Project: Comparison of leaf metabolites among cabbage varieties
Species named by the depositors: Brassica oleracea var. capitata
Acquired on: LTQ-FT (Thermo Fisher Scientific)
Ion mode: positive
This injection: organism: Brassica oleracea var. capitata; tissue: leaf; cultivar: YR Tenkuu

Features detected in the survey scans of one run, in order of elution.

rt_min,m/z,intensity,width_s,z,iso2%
42.22,469.353,4.6e4,57,-,-
42.31,235.180,5.0e5,23,-,-
42.34,480.308,5.7e4,13,1,-
42.41,380.032,1.8e5,17,1,-
42.44,235.180,5.1e5,11,-,-
42.56,540.612,1.2e5,466,-,-
42.60,378.035,6.3e5,84,-,-
42.63,380.032,1.9e5,11,-,-
42.69,235.180,4.9e5,13,-,-
42.82,236.184,1.2e5,11,-,-
42.91,380.032,1.8e5,17,1,-
42.91,522.355,6.1e4,17,1,-
42.94,469.353,4.5e4,23,-,-
42.97,235.180,5.3e5,28,-,-
43.01,609.291,4.3e4,23,-,-
43.07,236.184,1.2e5,65,-,-
43.23,236.184,1.2e5,31,1,-
43.23,381.035,4.1e4,28,-,-
43.39,378.035,6.4e5,17,-,-
43.39,380.032,1.9e5,23,1,-
43.42,235.180,5.2e5,19,-,-
43.48,380.032,1.9e5,13,1,3
43.48,376.043,6.2e4,10,-,-
43.54,541.281,4.0e4,116,-,-
43.67,235.180,5.3e5,19,1,-
43.70,380.032,1.9e5,30,-,-
43.70,609.291,4.5e4,29,-,-
43.77,379.038,9.7e4,218,-,-
44.05,236.184,1.1e5,21,-,-
44.15,932.631,7.2e4,121,-,-
44.21,378.035,6.3e5,23,-,-
44.34,235.180,5.2e5,27,-,-
44.40,377.041,1.3e5,280,-,-
44.46,236.184,9.7e4,11,-,-
44.72,378.035,6.4e5,33,-,-
44.72,235.180,5.7e5,74,1,-
44.82,236.184,1.2e5,27,-,-
44.85,376.043,6.8e4,16,-,-
44.89,954.615,1.2e5,62,1,21
44.92,613.482,1.2e5,64,-,-
45.27,380.032,2.0e5,73,-,-
45.50,378.035,6.6e5,46,1,31
45.66,716.567,1.4e5,69,1,-
45.95,235.180,5.6e5,23,-,-
45.98,380.032,2.1e5,21,-,-
46.08,377.041,1.3e5,79,-,-
46.20,235.180,5.7e5,13,1,-
46.20,377.041,1.3e5,15,-,-
46.20,756.554,4.1e4,137,-,-
46.20,381.035,4.0e4,9,-,-
46.23,378.035,7.0e5,36,1,-
46.33,380.032,2.0e5,11,1,-
46.36,378.035,7.0e5,20,-,-
46.51,381.035,4.4e4,30,-,-
46.64,377.041,1.2e5,24,-,-
46.64,236.184,1.2e5,6,-,-
46.70,378.035,7.0e5,13,1,30
46.88,378.035,7.0e5,18,-,-
46.88,235.180,5.5e5,11,-,-
46.88,380.032,2.1e5,11,1,-
46.88,377.041,1.4e5,11,-,-
46.91,376.043,7.5e4,15,-,-
47.01,235.180,5.5e5,9,-,-
47.13,236.184,1.2e5,7,-,-
47.13,381.035,4.3e4,22,-,-
47.22,235.180,5.4e5,11,-,-
47.43,378.035,7.1e5,20,-,-
47.43,381.035,4.1e4,21,-,-
47.46,235.180,6.1e5,25,-,-
47.55,236.184,1.3e5,70,-,-
47.69,554.176,6.2e4,293,-,-
47.72,235.180,5.8e5,19,-,-
47.81,376.043,7.1e4,12,-,-
47.84,378.035,7.2e5,26,-,-
47.84,381.035,4.0e4,14,-,-
48.04,235.180,6.0e5,7,1,-
48.13,378.035,7.2e5,16,-,-
48.22,236.184,1.1e5,11,-,-
48.22,376.043,7.7e4,59,-,-
48.25,378.035,7.3e5,22,-,-
48.25,377.041,1.4e5,80,-,-
48.25,381.035,4.4e4,18,-,-
48.43,236.184,1.3e5,24,-,-
48.50,718.574,4.1e4,59,-,-
48.59,235.180,6.0e5,17,-,-
48.59,380.032,2.3e5,137,1,-
48.59,379.038,1.1e5,17,-,-
48.62,716.534,5.3e4,57,-,-
48.65,716.567,4.9e5,57,1,-
48.65,377.041,1.4e5,30,-,-
48.95,236.184,1.1e5,9,-,-
48.98,379.038,1.0e5,15,-,-
49.01,377.041,1.3e5,16,-,-
49.04,381.035,4.6e4,32,-,-
49.07,378.035,7.6e5,25,-,-
49.07,235.180,6.4e5,48,-,-
49.34,378.035,7.4e5,9,-,-
49.34,377.041,1.3e5,28,-,-
49.37,236.184,1.3e5,12,-,-
49.46,378.035,7.6e5,17,-,-
49.46,380.032,2.1e5,19,1,-
49.48,236.184,1.3e5,7,-,-
49.48,1124.721,3.9e4,134,-,-
49.51,540.947,4.7e4,82,-,-
49.60,380.032,2.0e5,7,-,-
49.65,308.000,4.2e4,19,-,-
49.68,236.184,1.3e5,12,-,-
49.71,380.032,2.1e5,10,1,18
49.71,377.041,1.3e5,19,-,-
49.83,378.035,7.2e5,12,-,-
49.98,585.451,1.6e5,27,1,9
49.98,1083.688,4.2e4,171,1,-
50.01,764.531,2.3e5,31,1,-
50.01,747.505,5.8e4,25,-,-
50.04,378.035,7.6e5,15,-,-
50.04,235.180,6.0e5,27,1,-
50.04,769.487,7.0e4,29,1,-
50.04,308.000,3.9e4,13,-,-
50.07,380.032,2.3e5,24,1,-
50.19,235.180,6.4e5,11,-,-
50.28,378.035,8.0e5,16,-,-
50.28,380.032,2.4e5,16,-,-
50.28,377.041,1.5e5,64,-,-
50.37,379.038,1.2e5,80,-,-
50.37,376.042,8.7e4,77,1,-
50.46,235.180,6.2e5,31,-,-
50.46,733.566,4.6e5,34,1,-
50.46,732.593,4.9e4,33,-,-
50.46,381.035,4.7e4,16,-,-
50.53,1464.121,4.7e4,25,1,46
50.53,1176.696,4.0e4,33,-,-
50.55,732.529,1.3e5,31,1,-
50.55,1340.837,4.1e4,36,1,-
50.58,732.562,1.1e6,34,-,-
50.58,381.035,4.9e4,11,-,-
50.61,732.579,9.0e4,33,1,-
50.77,236.184,1.4e5,61,-,-
50.83,628.195,7.7e4,365,1,-
50.83,308.000,3.9e4,16,-,-
50.86,235.180,6.3e5,7,-,-
50.86,381.035,4.8e4,11,-,-
51.09,378.035,8.6e5,43,-,-
51.09,768.563,1.4e5,27,1,13
51.12,377.041,1.5e5,43,-,-
51.15,381.035,5.1e4,20,-,-
51.18,378.035,8.1e5,16,-,-
51.18,235.180,6.8e5,16,-,-
51.43,236.184,1.5e5,20,-,-
51.46,376.034,1.3e5,2107,-,-
51.46,732.530,9.1e4,33,1,8
51.49,308.000,4.3e4,38,-,-
51.52,378.035,8.5e5,9,1,-
51.52,732.562,8.3e5,33,1,7
51.52,236.184,1.3e5,5,-,-
51.58,381.035,5.7e4,67,-,-
51.64,236.184,1.4e5,22,-,-
51.64,1176.697,3.9e4,33,2,-
51.73,378.035,8.7e5,13,-,-
51.73,377.041,1.6e5,25,-,-
51.76,235.180,6.7e5,14,-,-
51.76,380.032,2.6e5,93,-,-
51.85,378.035,8.9e5,9,-,-
51.85,308.000,4.6e4,62,-,-
51.91,235.178,1.4e5,17,1,-
51.91,391.284,8.4e4,9,-,-
51.96,376.038,1.0e6,1207,-,-
51.96,378.035,8.7e5,111,1,3
51.96,236.184,1.4e5,10,-,-
52.02,1124.721,5.8e4,26,-,-
52.07,235.180,6.8e5,10,-,-
52.07,391.284,1.2e5,17,1,-
52.07,379.038,1.2e5,22,-,-
52.10,309.997,4.3e4,14,-,-
52.13,961.586,4.7e4,28,-,-
52.16,377.041,1.5e5,127,1,-
52.19,380.032,2.5e5,28,-,-
52.19,956.632,1.5e5,24,1,16
52.19,615.499,4.4e4,22,-,-
52.19,382.029,4.1e4,31,-,-
52.28,1141.660,4.7e4,457,-,-
52.28,235.184,3.9e4,1105,-,-
52.30,236.184,1.5e5,38,-,-
52.42,379.038,1.1e5,34,-,-
52.51,376.039,8.5e5,7,-,-
52.51,842.673,1.6e5,70,1,16
52.51,236.184,1.2e5,8,-,-
52.53,380.032,2.2e5,14,-,-
52.64,381.035,4.6e4,35,-,-
52.74,607.292,8.7e5,26,1,7
52.76,1140.657,1.1e5,506,-,-
52.76,724.371,4.2e4,19,-,-
52.79,794.578,1.2e5,30,1,14
52.81,799.534,5.3e4,30,-,-
52.94,236.184,1.1e5,9,-,-
53.01,376.038,8.4e5,29,-,-
53.01,1124.683,7.3e5,391,-,-
53.01,380.032,2.2e5,111,-,-
53.01,1123.607,1.3e5,306,1,25
53.06,235.180,6.1e5,50,-,-
53.06,1123.753,4.8e4,320,-,-
53.12,376.038,8.4e5,10,-,-
53.12,379.038,9.9e4,16,-,-
53.12,1105.668,6.0e4,257,-,-
53.12,235.165,5.5e4,5,-,-
53.12,308.000,4.1e4,23,-,-
53.20,702.214,4.5e4,160,-,-
53.25,236.184,1.3e5,16,-,-
53.28,1123.680,1.1e6,391,-,-
53.28,376.038,8.0e5,16,1,-
53.28,1125.686,2.7e5,365,1,-
53.30,1139.654,1.7e5,504,-,-
53.33,726.327,8.9e4,176,-,-
53.38,493.117,4.5e4,97,-,-
53.43,236.184,1.3e5,37,-,-
53.43,816.657,6.8e4,59,1,-
53.43,495.114,5.0e4,77,-,-
53.46,726.360,8.0e5,202,1,-
53.46,379.038,9.9e4,88,-,-
53.51,235.165,8.3e4,66,-,-
53.56,728.366,6.0e4,176,-,-
53.59,381.035,4.8e4,100,1,-
53.67,376.038,8.0e5,14,-,-
53.87,376.038,8.5e5,38,-,-
53.87,378.035,7.2e5,63,-,-
53.95,235.180,6.3e5,16,1,-
54.19,235.180,6.0e5,7,-,-
54.27,235.166,6.4e4,15,1,-
54.32,377.041,1.3e5,10,1,4
54.44,377.041,1.2e5,10,-,-
54.44,771.502,4.3e4,26,1,-
54.47,766.547,1.1e5,31,1,17
54.47,235.166,5.0e4,5,-,-
54.64,236.184,1.3e5,10,-,-
54.90,378.035,6.4e5,10,-,-
54.90,377.041,1.2e5,31,-,-
54.95,842.672,6.2e4,24,-,-
55.04,540.928,4.4e4,9,-,-
55.04,380.022,4.1e4,12,1,-
55.07,609.280,2.8e6,12,1,6
55.07,376.038,1.7e6,8,1,90
55.07,235.180,8.9e5,7,1,-
55.07,540.613,6.6e5,10,3,-
55.07,380.032,4.5e5,8,1,13
55.07,1101.698,4.2e5,15,1,20
55.07,810.399,1.7e5,16,2,-
55.07,309.997,1.7e5,9,-,-
55.07,810.374,1.5e5,16,2,-
55.07,551.352,1.1e5,8,2,-
55.07,545.944,4.8e4,10,-,-
55.10,810.416,1.1e6,10,2,-
55.10,376.043,1.7e5,15,-,-
55.10,609.238,9.0e4,6,1,-
55.10,311.995,8.6e4,9,1,-
55.10,818.414,8.1e4,22,2,-
55.10,625.276,6.9e4,18,1,-
55.10,1360.762,6.1e4,10,2,-
55.10,309.004,5.7e4,5,-,-
55.10,641.272,4.9e4,10,-,-
55.10,378.018,4.5e4,12,-,-
55.12,1114.554,4.0e4,17,2,-
55.18,380.033,1.1e5,11,-,-
55.18,311.001,7.2e4,16,-,-
55.23,307.998,1.2e5,12,-,-
55.23,307.994,7.9e4,9,1,87
55.23,236.184,7.4e4,28,-,-
55.25,308.000,5.5e5,14,1,-
55.25,311.995,1.4e5,12,1,6
55.30,311.995,1.5e5,28,1,6
55.30,311.001,7.2e4,18,-,-
55.41,309.005,5.7e4,11,-,-
55.43,376.038,8.3e4,17,-,-
55.56,235.180,2.0e5,9,-,-
55.56,235.179,4.6e4,25,-,-
55.56,308.004,4.5e4,11,-,-
55.59,311.001,5.3e4,36,-,-
55.64,309.005,4.6e4,9,-,-
55.83,235.180,1.7e5,10,-,-
55.83,376.038,7.0e4,13,1,-
55.88,609.269,4.2e4,12,-,-
55.99,235.180,1.6e5,26,1,-
55.99,376.038,6.3e4,10,1,-
56.10,309.004,5.0e4,20,-,-
56.43,311.995,9.5e4,32,-,-
56.43,378.035,6.0e4,18,-,-
56.43,311.001,5.5e4,23,-,-
56.60,235.180,1.5e5,7,1,-
56.71,309.004,4.4e4,12,-,-
56.74,378.035,5.7e4,15,-,-
